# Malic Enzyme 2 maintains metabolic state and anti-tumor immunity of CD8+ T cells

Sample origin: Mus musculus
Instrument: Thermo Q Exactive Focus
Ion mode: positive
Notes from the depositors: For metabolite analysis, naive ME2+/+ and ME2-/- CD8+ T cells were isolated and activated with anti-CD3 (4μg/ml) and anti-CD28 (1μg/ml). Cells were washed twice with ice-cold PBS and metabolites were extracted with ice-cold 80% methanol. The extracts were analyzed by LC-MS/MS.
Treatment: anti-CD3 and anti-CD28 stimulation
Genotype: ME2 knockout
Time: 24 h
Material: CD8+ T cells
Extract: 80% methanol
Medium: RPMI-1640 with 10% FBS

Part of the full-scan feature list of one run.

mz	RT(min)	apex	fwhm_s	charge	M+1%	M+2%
107.049	10.29	1.7e5	6	-	-	-
188.054	10.31	1.1e5	11	-	-	-
320.189	10.32	2.1e5	9	1	22	40
158.154	10.41	1.2e6	9	1	11	-
190.097	10.41	2.3e5	6	-	-	-
247.166	10.41	2.0e5	34	-	-	-
128.954	10.43	1.2e6	5	-	-	-
74.096	10.46	1.8e6	10	1	5	-
176.066	10.46	1.4e6	18	-	-	-
262.091	10.48	1.2e5	45	-	-	-
203.053	10.49	5.7e5	49	1	8	-
100.112	10.51	5.6e5	10	1	8	-
128.082	10.51	2.6e5	5	-	-	-
216.058	10.51	1.5e5	11	-	-	-
258.069	10.51	1.3e5	18	-	-	-
176.066	10.52	1.7e6	10	1	7	-
171.149	10.52	9.5e5	15	-	-	-
133.105	10.52	6.6e5	7	-	-	-
270.062	10.52	2.0e5	17	-	-	-
219.026	10.52	1.9e5	35	-	-	-
87.092	10.52	1.8e5	11	-	-	-
248.080	10.52	1.8e5	15	-	-	-
194.102	10.52	1.5e5	10	-	-	-
192.040	10.52	1.5e5	14	-	-	-
292.044	10.52	1.2e5	15	-	-	-
236.074	10.52	1.1e5	26	-	-	-
185.165	10.54	2.3e6	5	1	10	-
140.068	10.55	2.2e6	13	-	-	-
230.070	10.55	2.7e5	14	-	-	-
334.055	10.55	2.1e5	18	-	-	-
271.096	10.55	1.6e5	15	-	-	-
142.035	10.57	8.1e5	21	-	-	-
141.005	10.57	4.2e5	15	-	-	-
199.180	10.57	2.7e5	8	1	15	-
252.052	10.57	1.4e5	13	-	-	-
293.078	10.57	1.4e5	14	-	-	-
128.954	10.58	9.8e5	6	-	-	-
158.118	10.60	1.0e6	8	1	8	-
301.141	10.60	2.6e5	155	-	-	-
155.118	10.60	2.3e5	9	-	-	-
128.953	10.61	1.2e6	5	-	-	-
180.099	10.61	2.3e5	5	-	-	-
88.087	10.63	1.5e5	7	-	-	-
240.121	10.64	2.9e5	8	-	-	-
123.092	10.66	1.2e5	10	-	-	-
147.076	10.67	1.6e6	6	1	5	-
117.102	10.67	2.4e5	9	-	-	-
140.118	10.67	1.6e5	7	-	-	-
264.155	10.67	1.3e5	5	-	-	-
98.975	10.70	2.4e6	17	-	-	-
200.023	10.70	1.9e6	15	-	-	-
254.983	10.70	2.1e5	23	-	-	-
98.071	10.70	1.9e5	71	-	-	-
184.003	10.70	1.6e5	75	-	-	-
181.982	10.72	1.3e5	10	-	-	-
140.068	10.73	2.4e6	9	-	-	-
125.107	10.73	2.6e5	13	-	-	-
159.113	10.73	1.4e5	7	-	-	-
165.001	10.73	1.2e5	22	-	-	-
176.139	10.75	8.7e5	18	-	-	-
179.035	10.75	2.1e5	15	-	-	-
87.092	10.75	1.9e5	12	-	-	-
90.526	10.76	3.0e5	30	-	-	-
202.056	10.76	1.4e5	23	-	-	-
90.977	10.78	2.0e5	85	-	-	-
379.994	10.78	1.2e5	14	-	-	-
181.033	10.78	1.2e5	16	-	-	-
116.986	10.79	7.1e5	68	-	-	-
247.004	10.79	4.7e5	18	-	-	-
124.024	10.79	4.6e5	71	1	15	-
143.995	10.79	4.1e5	67	-	-	-
184.045	10.79	3.4e5	62	1	16	-
166.052	10.79	3.1e5	70	-	-	-
185.021	10.79	2.9e5	63	-	-	-
187.945	10.79	2.6e5	67	-	-	-
143.036	10.79	2.1e5	63	-	-	-
202.969	10.79	2.0e5	20	-	-	-
120.966	10.79	1.5e5	47	-	-	-
172.980	10.79	1.4e5	25	-	-	-
339.018	10.79	1.2e5	12	-	-	-
183.011	10.79	1.2e5	17	-	-	-
186.995	10.81	1.9e6	43	-	-	-
344.985	10.81	1.5e6	14	1	10	-
198.989	10.81	1.2e6	62	1	5	-
268.998	10.81	1.0e6	22	1	7	-
222.005	10.81	9.4e5	63	-	-	-
297.991	10.81	7.5e5	14	1	12	-
420.971	10.81	5.3e5	12	1	14	-
176.023	10.81	5.0e5	66	-	-	-
112.978	10.81	3.8e5	64	-	-	-
274.975	10.81	3.2e5	15	-	-	-
241.050	10.81	2.9e5	17	-	-	-
502.974	10.81	2.9e5	10	-	-	-
360.958	10.81	2.9e5	15	-	-	-
330.969	10.81	2.8e5	13	-	-	-
282.013	10.81	2.7e5	10	-	-	-
284.972	10.81	2.2e5	19	-	-	-
329.007	10.81	2.1e5	18	-	-	-
162.005	10.81	2.0e5	21	-	-	-
300.024	10.81	1.9e5	7	-	-	-
256.965	10.81	1.9e5	14	-	-	-
322.990	10.81	1.5e5	11	-	-	-
304.008	10.81	1.3e5	16	-	-	-
154.977	10.81	1.2e5	17	-	-	-
356.978	10.81	1.2e5	14	-	-	-
200.023	10.82	2.2e6	55	-	-	-
142.035	10.82	1.4e6	54	1	6	16
146.165	10.82	1.1e6	39	1	9	-
188.176	10.82	9.2e5	22	1	11	-
338.968	10.82	7.7e5	13	1	11	-
154.005	10.82	4.3e5	64	-	-	-
156.150	10.82	3.6e5	15	-	-	-
278.955	10.82	3.6e5	17	-	-	-
426.987	10.82	3.3e5	15	-	-	-
316.002	10.82	2.5e5	12	-	-	-
296.957	10.82	2.1e5	15	-	-	-
194.022	10.82	1.9e5	23	-	-	-
248.966	10.82	1.8e5	18	-	-	-
226.988	10.82	1.7e5	64	-	-	-
378.960	10.82	1.6e5	14	-	-	-
460.963	10.82	1.5e5	7	-	-	-
237.010	10.82	1.3e5	51	-	-	-
404.993	10.82	1.1e5	10	-	-	-
158.165	10.84	2.3e6	28	-	-	-
150.058	10.84	1.0e6	9	-	-	-
199.039	10.84	6.4e5	67	-	-	-
198.044	10.84	2.3e5	26	-	-	-
173.078	10.84	1.4e5	82	-	-	-
102.034	10.84	1.3e5	30	-	-	-
120.102	10.86	1.0e6	5	-	-	-
133.032	10.86	2.6e5	15	-	-	-
240.109	10.86	1.8e5	8	-	-	-
217.104	10.86	1.5e5	58	-	-	-
139.018	10.86	1.5e5	27	-	-	-
248.026	10.86	1.3e5	10	-	-	-
156.042	10.87	1.4e6	5	-	-	-
204.996	10.87	5.0e5	11	-	-	-
223.006	10.87	2.9e5	14	-	-	-
96.957	10.87	1.2e5	35	-	-	-
169.986	10.89	2.0e6	5	-	-	-
74.096	10.89	1.8e6	19	-	-	-
193.118	10.89	2.6e5	5	-	-	-
309.926	10.89	2.1e5	11	-	-	-
310.965	10.89	2.1e5	7	-	-	-
441.997	10.89	1.2e5	6	-	-	-
356.975	10.89	1.2e5	5	-	-	-
416.930	10.89	1.1e5	6	-	-	-
148.004	10.90	1.7e6	10	-	-	-
316.982	10.90	5.3e5	6	-	-	-
251.037	10.90	2.0e5	5	-	-	-
108.011	10.90	1.9e5	4	-	-	-
463.979	10.90	1.8e5	5	-	-	-
420.015	10.90	1.5e5	5	-	-	-
332.956	10.90	1.4e5	7	-	-	-
350.958	10.90	1.4e5	7	-	-	-
457.962	10.90	1.3e5	5	-	-	-
456.922	10.90	1.3e5	4	-	-	-
150.000	10.90	1.3e5	5	-	-	-
401.960	10.90	1.2e5	6	-	-	-
143.048	10.90	1.2e5	8	-	-	-
127.021	10.90	1.1e5	9	-	-	-
144.102	10.92	6.7e5	7	-	-	-
216.054	10.92	2.4e5	9	-	-	-
246.134	10.92	2.2e5	6	-	-	-
166.084	10.92	1.2e5	9	-	-	-
275.244	10.92	1.2e5	7	-	-	-
156.042	10.93	2.0e6	6	1	7	8
257.147	10.93	1.7e6	6	1	10	-
128.953	10.93	1.5e6	7	-	-	-
235.165	10.93	8.0e5	5	1	13	-
130.097	10.93	6.2e5	5	-	-	-
247.176	10.93	4.0e5	5	-	-	-
112.087	10.93	1.9e5	5	-	-	-
70.065	10.93	1.6e5	11	-	-	-
191.150	10.93	1.2e5	4	-	-	-
204.123	10.95	6.0e5	13	-	-	-
74.071	10.95	3.6e5	5	-	-	-
219.027	10.95	1.5e5	16	-	-	-
73.076	10.95	1.4e5	7	-	-	-
118.084	10.96	7.9e5	8	-	-	-
118.084	10.96	6.1e5	5	-	-	-
144.927	10.96	4.2e5	78	-	-	-
118.069	10.96	2.5e5	8	-	-	-
298.057	10.96	1.4e5	8	-	-	-
153.102	10.96	1.2e5	6	-	-	-
326.935	10.96	1.1e5	37	-	-	-
99.092	10.98	7.8e5	7	1	7	-
202.922	10.99	2.0e5	29	-	-	-
268.893	10.99	1.3e5	31	-	-	-
274.910	10.99	1.2e5	26	-	-	-
128.954	11.01	1.5e6	12	-	-	-
234.918	11.01	1.9e5	31	-	-	-
139.087	11.02	1.2e5	6	-	-	-
176.139	11.04	5.6e5	8	1	12	-
244.932	11.07	2.2e5	32	-	-	-
204.996	11.07	2.2e5	8	-	-	-
181.982	11.07	1.1e5	5	-	-	-
98.975	11.08	2.3e6	15	-	-	-
444.380	11.08	3.2e5	11	1	21	-
388.317	11.11	1.7e5	10	-	-	-
